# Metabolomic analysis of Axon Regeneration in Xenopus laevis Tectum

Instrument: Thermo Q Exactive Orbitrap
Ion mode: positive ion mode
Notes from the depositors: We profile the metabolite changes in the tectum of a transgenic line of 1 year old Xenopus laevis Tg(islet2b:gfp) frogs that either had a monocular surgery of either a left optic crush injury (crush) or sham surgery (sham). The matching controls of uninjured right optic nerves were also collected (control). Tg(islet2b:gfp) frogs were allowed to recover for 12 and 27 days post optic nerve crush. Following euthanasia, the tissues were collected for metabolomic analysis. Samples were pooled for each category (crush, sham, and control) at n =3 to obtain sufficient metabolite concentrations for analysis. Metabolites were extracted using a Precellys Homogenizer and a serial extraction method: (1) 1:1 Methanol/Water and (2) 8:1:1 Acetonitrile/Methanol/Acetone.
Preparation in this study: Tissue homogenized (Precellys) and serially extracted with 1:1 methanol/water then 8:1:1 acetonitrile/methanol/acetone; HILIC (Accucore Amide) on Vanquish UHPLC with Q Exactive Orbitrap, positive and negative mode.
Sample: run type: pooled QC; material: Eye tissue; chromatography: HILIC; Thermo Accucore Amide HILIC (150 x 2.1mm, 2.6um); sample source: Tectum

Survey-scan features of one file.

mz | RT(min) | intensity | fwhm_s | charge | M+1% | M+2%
183.1489 | 0.45 | 2.7e5 | 3 | - | - | -
155.1539 | 0.45 | 2.6e5 | 4 | - | - | -
148.1329 | 0.45 | 2.6e5 | 6 | - | - | -
228.2318 | 0.45 | 2.6e5 | 4 | - | - | -
285.2896 | 0.45 | 2.6e5 | 4 | - | - | -
71.0820 | 0.45 | 2.5e5 | 5 | - | - | -
400.3048 | 0.45 | 2.5e5 | 4 | - | - | -
434.2657 | 0.45 | 2.5e5 | 5 | - | - | -
272.2940 | 0.45 | 2.4e5 | 4 | - | - | -
136.0616 | 0.45 | 2.4e5 | 4 | - | - | -
240.9666 | 0.45 | 2.4e5 | 6 | - | - | -
214.2161 | 0.45 | 2.4e5 | 4 | - | - | -
226.9510 | 0.45 | 2.3e5 | 3 | - | - | -
200.2005 | 0.45 | 2.3e5 | 5 | - | - | -
186.1849 | 0.45 | 2.3e5 | 5 | - | - | -
462.2968 | 0.45 | 2.3e5 | 4 | - | - | -
182.1034 | 0.45 | 2.3e5 | 4 | - | - | -
328.3201 | 0.45 | 2.2e5 | 4 | - | - | -
268.2111 | 0.45 | 2.2e5 | 5 | - | - | -
148.0965 | 0.45 | 2.2e5 | 5 | - | - | -
280.1902 | 0.45 | 2.2e5 | 4 | - | - | -
158.9638 | 0.45 | 2.2e5 | 3 | - | - | -
206.1019 | 0.45 | 2.1e5 | 5 | - | - | -
145.1697 | 0.45 | 2.1e5 | 4 | - | - | -
169.1332 | 0.45 | 2.1e5 | 4 | - | - | -
205.0790 | 0.45 | 2.1e5 | 5 | - | - | -
796.5406 | 0.45 | 2.0e5 | 4 | - | - | -
703.3777 | 0.45 | 2.0e5 | 4 | - | - | -
594.3754 | 0.45 | 2.0e5 | 4 | - | - | -
172.1329 | 0.45 | 1.9e5 | 4 | - | - | -
387.0862 | 0.45 | 1.9e5 | 5 | - | - | -
271.2739 | 0.45 | 1.9e5 | 5 | - | - | -
425.2864 | 0.45 | 1.8e5 | 4 | - | - | -
460.3104 | 0.45 | 1.8e5 | 5 | - | - | -
196.1441 | 0.45 | 1.8e5 | 5 | - | - | -
299.3054 | 0.45 | 1.8e5 | 4 | - | - | -
141.1020 | 0.45 | 1.8e5 | 5 | - | - | -
303.1408 | 0.45 | 1.8e5 | 4 | - | - | -
135.0148 | 0.45 | 1.8e5 | 5 | - | - | -
283.1744 | 0.45 | 1.8e5 | 5 | - | - | -
130.1225 | 0.45 | 1.7e5 | 4 | - | - | -
405.0524 | 0.45 | 1.7e5 | 4 | - | - | -
276.2682 | 0.45 | 1.7e5 | 4 | - | - | -
669.4166 | 0.45 | 1.7e5 | 5 | - | - | -
242.2472 | 0.45 | 1.7e5 | 4 | - | - | -
221.1856 | 0.45 | 1.7e5 | 8 | - | - | -
277.0770 | 0.45 | 1.7e5 | 6 | - | - | -
608.3837 | 0.45 | 1.7e5 | 4 | - | - | -
495.0894 | 0.45 | 1.6e5 | 6 | - | - | -
291.2154 | 0.45 | 1.6e5 | 5 | - | - | -
143.1177 | 0.45 | 1.6e5 | 6 | - | - | -
512.4144 | 0.45 | 1.6e5 | 3 | - | - | -
106.0865 | 0.45 | 1.6e5 | 4 | - | - | -
485.2445 | 0.45 | 1.6e5 | 3 | - | - | -
334.2863 | 0.45 | 1.6e5 | 4 | - | - | -
152.0816 | 0.45 | 1.6e5 | 3 | - | - | -
350.1658 | 0.45 | 1.6e5 | 8 | - | - | -
342.1008 | 0.45 | 1.6e5 | 4 | - | - | -
289.1405 | 0.45 | 1.5e5 | 5 | - | - | -
391.1926 | 0.45 | 1.5e5 | 5 | - | - | -
190.1070 | 0.45 | 1.5e5 | 4 | - | - | -
358.3306 | 0.45 | 1.5e5 | 3 | - | - | -
340.3567 | 0.45 | 1.5e5 | 4 | - | - | -
340.3929 | 0.45 | 1.5e5 | 4 | - | - | -
128.1432 | 0.45 | 1.4e5 | 3 | - | - | -
133.0759 | 0.45 | 1.4e5 | 6 | - | - | -
183.1619 | 0.45 | 1.4e5 | 4 | - | - | -
713.4428 | 0.45 | 1.4e5 | 5 | - | - | -
91.0536 | 0.45 | 1.4e5 | 6 | - | - | -
482.4037 | 0.45 | 1.4e5 | 4 | - | - | -
479.0945 | 0.45 | 1.3e5 | 4 | - | - | -
638.4012 | 0.45 | 1.3e5 | 4 | - | - | -
386.2374 | 0.45 | 1.3e5 | 3 | - | - | -
389.2499 | 0.45 | 1.3e5 | 4 | - | - | -
830.5009 | 0.45 | 1.3e5 | 5 | - | - | -
123.9714 | 0.45 | 1.3e5 | 3 | - | - | -
209.2008 | 0.45 | 1.3e5 | 5 | - | - | -
526.4301 | 0.45 | 1.3e5 | 5 | - | - | -
254.9822 | 0.45 | 1.2e5 | 6 | - | - | -
525.2872 | 0.45 | 1.2e5 | 5 | - | - | -
278.2322 | 0.45 | 1.2e5 | 4 | - | - | -
195.1852 | 0.45 | 1.2e5 | 5 | - | - | -
200.2368 | 0.45 | 1.2e5 | 6 | - | - | -
354.2840 | 0.45 | 1.2e5 | 4 | - | - | -
604.4404 | 0.45 | 1.1e5 | 4 | - | - | -
316.2114 | 0.45 | 1.1e5 | 7 | - | - | -
252.1435 | 0.45 | 1.1e5 | 5 | - | - | -
501.2184 | 0.45 | 1.1e5 | 8 | - | - | -
389.1765 | 0.45 | 1.1e5 | 4 | - | - | -
417.2080 | 0.45 | 1.1e5 | 5 | - | - | -
570.4559 | 0.45 | 1.1e5 | 6 | - | - | -
874.5257 | 0.45 | 1.1e5 | 6 | - | - | -
230.2473 | 0.45 | 1.0e5 | 6 | - | - | -
504.3365 | 0.45 | 1.0e5 | 6 | - | - | -
106.9508 | 0.45 | 1.0e5 | 5 | - | - | -
181.1696 | 0.45 | 1.0e5 | 5 | - | - | -
430.2637 | 0.45 | 1.0e5 | 6 | - | - | -
438.3779 | 0.45 | 1.0e5 | 5 | - | - | -
474.2904 | 0.45 | 1.0e5 | 4 | - | - | -
362.3043 | 0.45 | 9.9e4 | 7 | - | - | -
